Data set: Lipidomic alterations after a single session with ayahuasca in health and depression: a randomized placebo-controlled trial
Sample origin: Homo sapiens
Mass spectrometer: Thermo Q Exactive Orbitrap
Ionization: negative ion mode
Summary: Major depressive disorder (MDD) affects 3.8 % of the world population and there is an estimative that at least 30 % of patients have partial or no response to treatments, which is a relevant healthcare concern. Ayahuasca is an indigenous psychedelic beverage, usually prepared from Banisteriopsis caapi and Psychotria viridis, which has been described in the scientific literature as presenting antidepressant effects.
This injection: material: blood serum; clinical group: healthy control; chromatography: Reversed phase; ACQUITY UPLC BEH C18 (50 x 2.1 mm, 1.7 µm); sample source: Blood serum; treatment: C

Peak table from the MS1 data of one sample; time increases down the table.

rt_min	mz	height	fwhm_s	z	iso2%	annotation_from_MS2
11.29	903.585	1.8e6	15	1	-
11.29	865.607	1.1e6	17	1	-
11.29	841.590	8.2e5	12	-	-
11.29	963.550	5.4e5	10	-	-
11.29	871.592	4.6e5	15	1	77
11.30	752.571	6.2e6	16	-	-
11.30	753.568	5.5e6	15	-	-
11.30	925.630	5.3e6	16	1	37
11.30	755.570	1.1e6	12	1	-
11.30	895.637	8.3e5	10	1	-
11.30	979.605	6.2e5	11	1	-
11.30	987.598	6.1e5	15	-	-
11.30	366.271	4.6e5	124	-	-
11.32	715.586	1.3e6	19	-	-
11.32	858.617	5.7e5	14	1	-
11.34	761.598	2.0e6	20	-	-
11.35	197.049	1.3e7	126	-	-	C6H13O5S-
11.35	619.639	8.1e5	7	1	-
11.36	928.599	1.7e6	14	-	-
11.36	857.614	9.3e5	15	-	-
11.37	775.613	7.1e7	19	1	25
11.37	751.569	1.1e7	16	-	-
11.37	754.570	2.5e6	16	-	-
11.37	829.585	2.5e6	14	1	26
11.37	803.644	2.4e6	16	1	28
11.37	806.618	5.3e5	18	-	-
11.37	849.631	5.0e5	16	1	-
11.37	748.529	5.0e5	11	-	-
11.37	591.318	4.9e5	5	-	-
11.37	699.615	4.9e5	17	1	-
11.38	633.655	6.4e5	9	1	-
11.42	136.991	1.0e6	103	-	-
11.43	661.687	6.9e5	6	1	-
11.47	675.702	6.0e5	8	1	-
11.48	124.991	9.4e6	9	-	-
11.48	137.027	8.4e5	70	-	-
11.49	421.299	1.1e6	108	-	-
11.50	545.015	6.1e5	93	-	-
11.54	717.749	4.7e5	7	1	-
11.61	660.553	5.8e5	8	-	-
11.63	199.046	4.8e5	95	-	-
11.68	365.267	1.8e6	131	-	-
11.71	393.268	8.7e5	108	1	-
11.71	431.229	6.1e5	88	-	-
11.72	275.150	5.2e5	91	-	-
11.74	124.991	9.3e6	12	-	-
11.74	475.255	4.6e5	65	-	-
11.77	333.156	5.7e5	106	-	-
11.77	473.280	5.5e5	75	-	-
11.78	345.228	4.6e5	67	-	-
11.79	155.071	7.3e5	100	-	-
11.81	345.155	5.8e5	112	-	-
11.81	403.197	5.7e5	106	-	-
11.82	121.030	2.0e6	170	-	-
11.82	243.160	5.7e5	87	-	-
11.84	359.171	7.7e5	99	-	-
11.85	255.124	5.1e5	92	-	-
11.87	381.337	1.0e6	81	-	-
11.87	185.082	7.8e5	101	-	-
11.87	301.166	5.8e5	84	-	-
11.87	778.586	4.7e5	5	-	-
11.87	305.161	4.7e5	85	-	-
11.89	393.171	1.4e6	126	-	-
11.89	281.249	1.1e6	99	-	-
11.89	327.180	8.9e5	104	-	-
11.89	339.327	6.3e5	58	-	-
11.90	331.176	6.3e5	81	-	-
11.90	242.221	5.2e5	84	-	-
11.90	361.187	5.2e5	59	-	-
11.91	257.140	7.8e5	98	-	-
11.91	684.598	5.9e5	40	-	-
11.91	343.176	5.1e5	60	-	-
11.91	285.271	4.6e5	102	-	-
11.93	415.234	6.8e5	74	-	-
11.95	445.244	6.2e5	56	-	-
11.95	411.348	5.3e5	84	-	-
11.95	459.260	4.6e5	101	-	-
11.96	299.150	8.0e5	102	-	-
11.96	329.161	7.4e5	83	-	-
11.96	357.192	6.6e5	89	-	-
11.96	253.217	5.6e5	76	-	-
11.97	143.108	2.3e6	646	-	-	C8H15O2-
11.97	199.170	2.2e6	126	-	-	C12H23O2-
11.97	213.150	1.9e6	106	-	-
11.97	465.431	6.0e5	76	-	-
11.97	341.196	5.7e5	93	-	-
11.97	317.197	5.5e5	89	-	-
11.97	413.221	5.1e5	106	-	-
11.97	299.186	4.9e5	70	-	-
11.98	284.268	3.9e6	101	-	-
11.98	241.217	3.0e6	119	-	-
11.98	369.301	7.0e5	78	-	-
11.99	339.290	1.1e6	96	-	-
11.99	683.594	1.1e6	60	-	-
11.99	423.384	8.2e5	89	-	-
11.99	271.228	6.8e5	86	-	-
12.01	417.212	1.1e6	105	-	-
12.01	401.218	7.1e5	86	-	-
12.01	241.145	6.5e5	101	-	-
12.01	381.262	5.0e5	75	-	-
12.02	269.212	9.2e5	95	-	-	C16H29O3-
12.02	421.203	7.4e5	86	-	-
12.02	387.203	7.4e5	68	-	-
12.03	283.264	2.1e7	116	-	-
12.03	227.165	6.0e5	70	-	-
12.04	297.280	6.9e5	84	-	-
12.04	186.114	5.2e5	121	-	-
12.04	261.134	4.6e5	9	-	-
12.05	215.092	1.1e6	121	-	-
12.05	285.207	6.4e5	103	-	-
12.05	371.171	4.7e5	68	-	-
12.05	417.322	4.7e5	57	-	-
12.08	257.103	5.7e5	114	-	-
12.09	227.202	3.6e6	106	-	-	C14H27O2-
12.09	225.113	5.5e5	81	-	-
12.10	293.176	1.8e6	111	-	-
12.10	241.108	1.1e6	99	-	-
12.10	144.045	6.5e5	123	-	-
12.10	311.295	5.7e5	83	-	-
12.10	298.247	5.7e5	60	-	-
12.11	405.268	7.4e5	83	-	-
12.11	325.311	5.6e5	71	-	-
12.13	256.236	2.8e6	109	-	-
12.13	269.249	1.8e6	100	-	-
12.13	389.182	6.4e5	60	-	-
12.14	407.187	1.2e6	111	-	-
12.14	201.113	8.7e5	101	-	-
12.14	403.234	4.8e5	72	-	-
12.15	217.108	6.5e5	120	-	-
12.15	113.061	4.8e5	108	-	-
12.16	405.213	4.7e5	76	-	-
12.17	299.259	3.3e6	107	-	-
12.17	313.165	1.1e6	104	1	-
12.17	375.166	5.5e5	87	-	-
12.19	255.233	1.7e7	116	-	-
12.19	297.243	2.3e6	94	-	-
12.19	259.155	6.3e5	103	-	-
12.19	209.969	5.1e5	95	-	-
12.20	325.184	1.5e7	114	-	-	C18H29O3S-
12.20	243.124	8.4e5	96	-	-
12.20	315.181	5.1e5	86	-	-
12.21	311.169	1.5e7	114	1	-	C17H27O3S-
12.21	315.145	7.7e5	114	-	-
12.21	300.263	6.9e5	77	-	-
12.21	375.203	5.6e5	96	-	-
12.22	213.186	1.5e6	100	-	-
12.22	337.236	1.5e6	123	-	-
12.22	373.187	1.0e6	75	-	-
12.23	317.160	8.3e5	97	-	-	C15H25O7-
12.26	331.140	6.9e5	92	-	-
12.26	283.192	6.4e5	104	-	-
12.26	201.077	5.5e5	111	-	-
12.27	124.991	1.3e7	56	-	-
12.27	659.550	1.1e6	106	-	-
12.27	143.071	8.8e5	129	-	-
12.27	327.254	6.9e5	91	-	-
12.27	365.137	6.0e5	92	-	-
12.27	359.208	5.0e5	76	-	-
12.28	228.205	6.0e5	86	-	-
12.29	259.119	6.1e5	107	-	-
12.29	242.176	5.5e5	121	-	-
12.33	226.145	6.5e5	71	-	-
12.34	326.188	3.1e6	102	-	-
12.34	207.012	2.0e6	116	-	-
12.34	171.103	1.6e6	126	-	-	C9H15O3-
12.34	129.056	1.1e6	113	-	-	C6H9O3-
12.34	273.134	9.7e5	109	-	-
12.34	279.039	9.5e5	148	-	-
12.34	379.155	6.7e5	91	-	-
12.34	271.119	6.5e5	128	-	-
12.34	215.129	4.7e5	84	-	-
12.34	289.129	4.7e5	98	-	-
12.37	185.118	6.4e5	88	-	-
12.38	185.155	1.0e6	128	-	-
12.41	265.148	2.5e6	104	-	-
12.43	340.203	1.6e6	105	-	-
12.55	298.156	1.1e6	106	-	-
12.56	339.200	8.3e6	115	-	-
12.57	126.987	6.7e5	103	-	-
12.65	297.153	6.2e6	114	-	-
12.65	687.572	5.0e5	14	-	-
12.67	112.986	5.1e6	117	-	-	C2F3O2-
12.67	139.007	1.4e6	107	-	-	C3H7O4S-
12.67	199.098	7.6e5	97	-	-
12.69	185.028	1.8e6	106	-	-	C8H9O3S-
12.69	540.321	1.8e6	3	-	-
12.69	686.569	1.1e6	25	-	-
12.69	510.329	9.3e5	38	-	-
12.69	776.615	7.7e5	6	-	-
12.74	124.991	1.1e7	15	-	-
12.75	248.080	5.9e5	49	-	-
12.79	239.096	1.2e6	80	-	-
12.83	353.137	5.4e5	56	-	-
12.88	260.946	4.9e5	15	-	-
12.89	202.029	4.9e5	7	-	-
12.98	124.991	9.0e6	7	-	-
12.98	182.930	2.2e6	15	1	42
12.98	497.167	4.9e5	101	-	-
12.99	209.949	2.3e7	16	1	13
12.99	204.000	7.1e5	50	-	-
